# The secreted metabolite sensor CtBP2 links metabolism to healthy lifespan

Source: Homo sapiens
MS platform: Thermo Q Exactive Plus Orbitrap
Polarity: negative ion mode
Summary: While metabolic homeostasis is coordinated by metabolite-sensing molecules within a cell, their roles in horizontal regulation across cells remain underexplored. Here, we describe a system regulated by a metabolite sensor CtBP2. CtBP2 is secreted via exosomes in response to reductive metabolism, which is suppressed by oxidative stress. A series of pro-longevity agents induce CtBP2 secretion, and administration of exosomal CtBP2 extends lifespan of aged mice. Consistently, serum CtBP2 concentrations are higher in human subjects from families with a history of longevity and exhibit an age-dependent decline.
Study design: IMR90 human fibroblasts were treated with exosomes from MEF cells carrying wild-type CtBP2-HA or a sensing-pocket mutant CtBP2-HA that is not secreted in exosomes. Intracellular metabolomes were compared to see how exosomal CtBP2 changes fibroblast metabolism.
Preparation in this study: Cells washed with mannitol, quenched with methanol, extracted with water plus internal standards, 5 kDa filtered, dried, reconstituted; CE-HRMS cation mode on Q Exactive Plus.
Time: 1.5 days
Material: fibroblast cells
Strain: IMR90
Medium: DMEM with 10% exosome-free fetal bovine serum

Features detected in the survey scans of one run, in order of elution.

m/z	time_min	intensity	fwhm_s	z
75.561	15.33	2.1e4	5	-
73.029	15.34	1.5e4	12	-
76.970	15.36	2.1e4	3	-
108.996	15.44	4.2e4	8	-
76.970	15.45	1.9e4	5	-
176.936	15.50	4.8e4	12	-
76.970	15.52	2.1e4	5	-
80.963	15.54	5.9e3	8	-
108.996	15.55	4.1e4	4	-
334.879	15.55	1.7e4	123	-
181.072	15.56	3.9e4	74	-
75.562	15.56	2.5e4	23	-
230.986	15.59	5.1e3	61	-
76.970	15.61	2.0e4	7	-
108.996	15.64	4.1e4	2	-
108.996	15.67	4.5e4	5	-
555.994	15.70	6.7e3	9	-
176.936	15.71	5.4e4	14	-
76.970	15.71	2.0e4	3	-
174.947	15.74	5.1e4	30	-
108.996	15.74	4.4e4	4	-
75.562	15.77	2.2e4	10	-
76.970	15.79	1.9e4	9	-
80.963	15.79	6.7e3	15	-
73.029	15.83	1.4e4	21	-
94.981	15.84	5.9e4	27	-
98.974	15.87	9.4e3	38	-
176.936	15.88	4.8e4	4	-
78.960	15.88	5.5e3	10	-
76.970	15.90	1.9e4	2	-
117.019	15.94	4.1e4	3	-
94.981	15.96	5.2e4	3	-
76.970	15.96	2.0e4	5	-
176.936	15.97	4.7e4	6	-
73.029	15.98	1.8e4	24	-
443.977	15.98	7.5e3	13	1
214.996	15.99	5.9e3	7	-
117.019	16.00	6.8e4	4	1
94.981	16.00	5.6e4	6	-
205.035	16.01	8.7e3	7	-
